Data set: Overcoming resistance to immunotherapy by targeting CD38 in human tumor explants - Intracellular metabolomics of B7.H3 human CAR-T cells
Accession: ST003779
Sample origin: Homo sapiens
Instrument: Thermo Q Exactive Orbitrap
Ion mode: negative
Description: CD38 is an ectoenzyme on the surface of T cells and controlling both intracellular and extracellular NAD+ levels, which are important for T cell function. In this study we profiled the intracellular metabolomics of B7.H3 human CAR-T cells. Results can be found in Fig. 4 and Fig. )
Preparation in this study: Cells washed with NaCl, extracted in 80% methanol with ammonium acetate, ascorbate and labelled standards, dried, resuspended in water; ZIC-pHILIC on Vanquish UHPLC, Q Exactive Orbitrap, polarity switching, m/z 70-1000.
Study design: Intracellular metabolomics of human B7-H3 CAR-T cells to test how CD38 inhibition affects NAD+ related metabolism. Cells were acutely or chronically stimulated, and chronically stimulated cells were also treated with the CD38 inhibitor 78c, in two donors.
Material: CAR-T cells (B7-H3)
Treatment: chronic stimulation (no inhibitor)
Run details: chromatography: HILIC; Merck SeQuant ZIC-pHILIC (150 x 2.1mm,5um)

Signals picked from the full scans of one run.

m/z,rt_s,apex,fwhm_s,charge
370.868,130,9.6e5,3,-
189.078,130,9.5e5,5,-
310.901,130,9.2e5,3,-
162.067,130,9.2e5,5,-
301.120,130,8.9e5,7,1
198.078,130,8.9e5,5,-
200.094,130,8.8e5,5,-
150.067,130,8.5e5,5,-
225.089,130,7.9e5,5,-
135.067,130,7.9e5,5,-
124.051,130,7.3e5,5,-
187.062,130,7.3e5,5,-
172.062,130,7.2e5,5,-
216.088,130,7.0e5,6,-
301.130,130,6.8e5,7,-
105.045,130,6.7e5,6,-
214.073,130,6.5e5,5,-
108.020,130,6.4e5,5,-
160.051,130,6.3e5,5,-
146.072,130,6.2e5,5,-
161.047,130,6.1e5,5,-
201.078,130,6.1e5,5,-
144.056,130,6.0e5,5,-
173.083,130,6.0e5,5,-
119.025,130,5.6e5,6,-
228.089,130,5.6e5,6,-
160.062,130,5.3e5,6,-
82.041,130,5.3e5,6,-
185.082,130,5.2e5,5,-
210.078,130,5.2e5,5,-
212.094,130,5.2e5,3,-
184.062,130,5.0e5,5,-
179.057,130,4.7e5,3,-
233.924,130,4.7e5,3,-
196.062,130,4.7e5,5,-
213.089,130,4.6e5,3,-
138.067,130,4.6e5,5,-
91.030,130,4.4e5,16,-
146.036,130,4.4e5,5,-
166.062,130,4.4e5,5,-
191.093,130,4.3e5,7,-
170.028,130,4.3e5,9,-
178.062,130,4.3e5,5,-
194.939,130,4.2e5,5,-
190.073,130,4.1e5,3,-
164.046,130,4.1e5,5,-
204.089,130,4.1e5,8,-
241.084,130,4.1e5,5,-
158.047,130,4.1e5,5,-
203.093,130,4.0e5,7,-
125.035,130,4.0e5,6,-
173.957,130,4.0e5,5,-
276.098,130,4.0e5,7,-
239.104,130,3.9e5,6,-
174.067,130,3.9e5,6,-
211.073,130,3.9e5,5,-
255.099,130,3.8e5,3,-
243.099,130,3.7e5,3,-
403.126,130,3.7e5,7,-
164.083,130,3.7e5,5,-
110.036,130,3.6e5,9,-
92.025,130,3.6e5,5,-
230.104,130,3.6e5,3,-
215.104,130,3.5e5,3,-
191.057,130,3.5e5,5,-
193.073,130,3.5e5,6,-
108.056,130,3.5e5,6,-
90.009,130,3.5e5,8,-
95.025,130,3.4e5,32,-
174.078,130,3.4e5,3,-
111.045,130,3.4e5,7,-
116.025,130,3.4e5,5,-
152.046,130,3.4e5,6,-
162.078,130,3.3e5,3,-
155.036,130,3.3e5,6,-
188.057,130,3.3e5,5,-
234.921,130,3.3e5,3,-
292.094,130,3.2e5,6,-
331.141,130,3.2e5,8,-
134.072,130,3.2e5,5,-
205.073,130,3.1e5,3,-
200.057,130,3.1e5,5,-
93.009,130,3.0e5,13,-
161.083,130,3.0e5,3,-
156.056,130,2.9e5,3,-
158.036,130,2.9e5,17,-
228.160,130,2.9e5,5,-
176.046,130,2.9e5,7,-
159.031,130,2.8e5,7,-
232.083,130,2.8e5,3,-
174.954,130,2.8e5,5,-
197.056,130,2.8e5,7,-
192.077,130,2.8e5,6,-
223.073,130,2.8e5,6,-
199.062,130,2.7e5,6,-
242.104,130,2.7e5,3,-
97.040,130,2.7e5,7,-
165.078,130,2.7e5,3,-
215.093,130,2.7e5,6,-
213.077,130,2.7e5,3,-
201.089,130,2.7e5,3,-
150.031,130,2.6e5,6,-
185.046,130,2.6e5,7,-
159.084,130,2.6e5,8,-
113.035,130,2.6e5,5,-
169.051,130,2.5e5,7,-
217.072,130,2.5e5,5,-
229.084,130,2.4e5,6,-
187.097,130,2.4e5,12,-
218.104,130,2.4e5,6,-
188.093,130,2.4e5,5,-
265.083,130,2.4e5,13,-
207.077,130,2.4e5,8,-
158.072,130,2.3e5,6,-
190.062,130,2.3e5,6,-
294.110,130,2.3e5,6,-
269.115,130,2.3e5,6,-
240.088,130,2.2e5,7,-
180.077,130,2.2e5,3,-
247.072,130,2.2e5,14,-
162.031,130,2.1e5,20,-
252.099,130,2.1e5,3,-
246.099,130,2.1e5,13,-
203.057,130,2.1e5,6,-
135.031,130,2.0e5,8,-
264.099,130,2.0e5,8,-
123.067,130,2.0e5,3,-
143.036,130,2.0e5,3,-
176.057,130,2.0e5,7,-
197.082,130,1.9e5,5,-
172.051,130,1.9e5,9,-
250.083,130,1.9e5,5,-
254.906,130,1.9e5,5,-
199.074,130,1.9e5,7,-
249.088,130,1.8e5,16,-
398.229,130,1.8e5,7,-
177.041,130,1.8e5,8,-
208.072,130,1.8e5,7,-
199.097,130,1.8e5,19,-
142.041,130,1.8e5,7,-
180.030,130,1.8e5,10,-
253.084,130,1.8e5,15,-
235.072,130,1.7e5,8,-
240.100,130,1.7e5,3,-
234.088,130,1.6e5,8,-
317.125,130,1.6e5,8,-
135.020,130,1.6e5,16,-
262.083,130,1.5e5,9,-
347.136,130,1.5e5,10,-
188.046,130,1.5e5,12,-
141.020,130,1.4e5,16,-
246.088,131,6.7e5,7,-
350.117,131,5.6e5,5,-
157.087,131,5.1e5,6,-
221.154,131,5.1e5,7,-
267.062,131,4.8e5,6,-
204.077,131,4.8e5,6,-
320.088,131,4.7e5,6,-
237.088,131,4.2e5,12,-
258.119,131,4.1e5,5,-
277.082,131,4.0e5,8,-
175.024,131,3.7e5,9,-
127.076,131,3.3e5,6,-
164.059,131,3.1e5,3,-
137.072,131,2.8e5,8,-
159.102,131,2.8e5,7,-
176.082,131,2.7e5,13,-
188.082,131,2.6e5,6,-
263.067,131,2.6e5,8,-
179.082,131,2.4e5,7,-
183.102,131,2.3e5,8,-
261.098,131,2.1e5,7,-
285.125,131,2.1e5,5,-
312.072,131,2.0e5,6,-
258.088,131,1.9e5,8,-
217.061,131,1.6e5,8,-
208.062,131,1.4e5,7,-
327.035,131,1.4e5,7,-
322.056,131,1.4e5,17,-
477.117,132,6.7e5,8,1
218.093,132,4.7e5,8,-
421.092,132,4.3e5,5,-
248.103,132,4.3e5,7,-
321.072,132,4.1e5,7,-
185.027,132,3.9e5,14,-
235.035,132,3.5e5,13,-
561.147,132,3.1e5,6,-
274.083,132,2.8e5,19,-
96.960,132,2.5e5,6,-
318.073,132,2.2e5,9,-
505.120,132,1.9e5,6,-
241.144,132,1.9e5,7,-
421.127,132,1.7e5,6,-
271.045,132,1.7e5,10,-
154.022,134,4.6e5,12,-
267.098,134,4.0e5,24,-
493.112,134,1.8e5,9,-
79.957,135,1.8e5,10,-
135.050,137,6.6e5,7,-
207.012,137,5.6e5,13,-
